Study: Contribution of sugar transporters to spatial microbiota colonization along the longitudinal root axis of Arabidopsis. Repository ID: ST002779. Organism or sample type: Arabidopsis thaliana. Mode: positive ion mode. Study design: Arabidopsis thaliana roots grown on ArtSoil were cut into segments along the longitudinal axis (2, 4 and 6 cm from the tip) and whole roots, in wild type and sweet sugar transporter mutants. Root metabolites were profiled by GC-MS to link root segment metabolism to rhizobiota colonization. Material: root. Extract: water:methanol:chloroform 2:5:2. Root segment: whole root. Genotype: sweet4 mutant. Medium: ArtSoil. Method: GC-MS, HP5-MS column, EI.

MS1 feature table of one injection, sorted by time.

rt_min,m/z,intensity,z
14.60,175.0,7.9e3,-
14.60,329.1,5.8e3,-
14.60,289.1,5.0e3,-
14.60,114.0,4.3e3,-
14.60,214.0,3.8e3,-
14.60,341.1,2.2e3,-
14.60,256.1,1.9e3,-
14.61,364.2,3.6e3,-
14.64,403.2,6.8e3,1
14.64,503.3,6.5e3,1
14.68,236.0,4.2e3,1
14.68,435.1,2.3e3,1
14.68,482.2,2.2e3,1
14.68,289.1,2.3e3,-
14.68,422.2,1.9e3,-
14.69,361.1,2.5e3,-
14.69,81.0,2.4e3,-
14.69,379.1,2.1e3,-
14.69,295.1,1.3e4,1
14.69,178.0,3.5e3,-
14.69,255.0,1.8e3,-
14.70,146.1,1.0e4,-
14.70,169.0,7.5e3,-
14.70,287.1,4.0e3,-
14.70,271.1,3.8e3,-
14.70,273.0,2.2e3,-
14.70,377.2,8.3e3,1
14.70,290.1,5.4e3,-
14.72,188.1,8.3e3,-
14.73,241.1,3.4e3,-
14.74,67.0,4.1e3,-
14.74,393.2,2.2e3,-
14.74,170.0,4.3e3,-
14.74,151.0,4.0e3,-
14.74,389.2,2.5e3,-
14.74,236.0,1.9e3,-
14.74,98.0,1.9e3,-
14.75,177.1,1.7e4,1
14.75,203.1,1.6e4,-
14.75,102.0,1.4e4,-
14.75,114.0,1.4e4,-
14.75,269.1,1.4e4,-
14.75,173.1,1.3e4,-
14.75,210.1,1.3e4,1
14.75,175.0,1.3e4,-
14.75,83.0,1.3e4,-
14.75,145.0,1.2e4,-
14.75,142.0,1.1e4,-
14.75,202.1,1.1e4,-
14.75,128.1,1.0e4,-
14.75,116.0,1.0e4,-
14.75,215.1,1.0e4,-
14.75,115.0,1.0e4,-
14.75,344.1,9.2e3,-
14.75,245.1,8.9e3,-
14.75,279.1,8.4e3,1
14.75,247.1,8.1e3,-
14.75,464.2,7.8e3,1
14.75,265.1,7.7e3,1
14.75,242.1,7.2e3,-
14.75,331.1,6.5e3,-
14.75,113.0,6.4e3,-
14.75,235.1,6.3e3,-
14.75,345.2,5.8e3,-
14.75,358.1,5.7e3,-
14.75,390.2,5.7e3,-
14.75,82.0,5.6e3,-
14.75,99.0,5.5e3,-
14.75,87.0,5.1e3,-
14.75,214.1,4.3e3,-
14.75,187.0,4.2e3,-
14.75,85.0,4.1e3,-
14.75,152.0,4.0e3,-
14.75,141.0,3.9e3,-
14.75,261.1,3.9e3,-
14.75,61.0,3.6e3,-
14.75,168.0,3.3e3,-
14.75,248.1,3.3e3,-
14.75,97.0,3.2e3,-
14.75,433.2,2.9e3,-
14.75,554.3,2.6e3,1
14.75,378.2,2.3e3,-
14.75,111.0,2.3e3,-
14.75,254.0,2.1e3,-
14.75,278.1,1.7e4,-
14.75,246.1,1.7e4,-
14.75,374.2,1.6e4,1
14.75,376.2,1.5e4,-
14.75,172.1,1.4e4,-
14.75,186.1,1.3e4,-
14.75,243.1,1.2e4,-
14.75,343.1,1.2e4,-
14.75,332.2,1.1e4,-
14.75,466.2,9.7e3,1
14.75,366.2,9.3e3,1
14.75,132.0,9.1e3,-
14.75,333.1,8.9e3,-
14.75,302.1,7.8e3,-
14.75,256.1,7.3e3,-
14.75,270.1,6.4e3,-
14.75,268.1,6.3e3,-
14.75,228.1,5.8e3,-
14.75,88.0,5.1e3,-
14.75,260.1,5.0e3,-
14.75,259.1,4.8e3,-
14.75,86.0,4.7e3,-
14.75,422.3,4.6e3,1
14.75,240.0,4.4e3,-
14.75,330.1,4.3e3,-
14.75,448.2,4.2e3,1
14.75,334.1,4.2e3,-
14.75,432.2,3.8e3,-
14.75,303.1,3.7e3,-
14.75,336.1,3.6e3,1
14.75,346.1,3.0e3,-
14.75,342.1,3.0e3,-
14.75,359.1,2.9e3,-
14.75,257.1,2.9e3,-
14.75,316.1,2.8e3,-
14.75,198.0,2.7e3,-
14.75,196.0,2.7e3,-
14.75,434.2,2.6e3,-
14.75,360.1,2.5e3,-
14.75,286.1,2.4e3,-
14.75,112.0,2.3e3,-
14.75,350.1,2.1e3,-
14.75,420.2,2.1e3,1
14.75,180.0,2.0e3,-
14.75,347.1,1.9e3,-
14.75,335.1,1.9e3,-
14.75,304.1,5.5e3,-
14.75,84.0,4.4e3,-
14.75,391.2,2.5e3,-
14.75,480.2,1.9e3,1
14.79,227.0,3.3e3,-
14.79,258.1,2.4e3,-
14.79,435.2,1.8e3,-
14.80,228.1,5.5e3,-
14.80,128.0,1.1e4,-
14.80,329.1,3.3e3,-
14.80,112.0,2.2e3,-
14.80,200.1,5.9e3,-
14.80,434.3,3.0e3,-
14.80,273.1,2.8e3,-
14.80,330.1,2.5e3,-
14.81,188.1,1.2e4,-
14.81,518.3,6.6e3,1
14.81,140.0,4.3e3,-
14.81,403.2,2.8e3,-
14.81,428.2,4.7e3,1
14.81,155.1,5.7e3,-
14.81,406.2,2.0e3,1
14.82,254.1,8.1e3,-
14.82,303.1,5.8e3,-
14.82,255.1,2.4e3,-
14.82,344.1,2.1e3,-
14.85,298.0,2.4e3,-
14.86,389.1,4.4e3,1
14.86,242.0,6.1e3,-
14.86,316.1,3.8e3,-
14.87,299.2,9.2e3,-
14.87,145.0,3.2e3,-
14.89,210.1,3.6e3,-
14.89,324.1,4.3e3,1
14.89,228.1,2.4e3,-
14.90,232.1,3.1e3,-
14.90,294.0,3.0e3,-
14.90,293.1,6.1e3,-
14.90,83.0,3.1e3,-
14.90,89.0,1.3e4,1
14.90,233.1,1.2e4,-
14.90,191.0,1.0e4,1
14.90,277.1,1.0e4,-
14.90,235.1,8.2e3,1
14.90,230.1,7.6e3,-
14.90,163.0,5.9e3,-
14.90,221.1,5.8e3,-
14.90,190.0,5.6e3,-
14.90,177.0,4.6e3,-
14.90,203.1,4.6e3,-
14.90,175.0,3.2e3,-
14.90,300.1,3.1e3,-
14.90,173.0,2.8e3,-
14.90,273.1,2.6e3,-
14.90,169.0,2.4e3,-
14.90,216.1,2.3e3,-
14.90,247.0,2.3e3,-
14.90,215.0,2.2e3,-
14.90,332.1,1.8e3,-
14.91,307.1,1.1e4,1
14.91,305.1,9.5e3,-
14.91,201.1,9.1e3,-
14.91,291.1,8.8e3,1
14.91,101.0,5.2e3,-
14.91,143.0,5.1e3,-
14.91,231.0,5.1e3,-
14.91,306.1,4.1e3,-
14.91,234.1,3.9e3,-
14.91,214.1,3.8e3,-
14.91,186.1,3.6e3,-
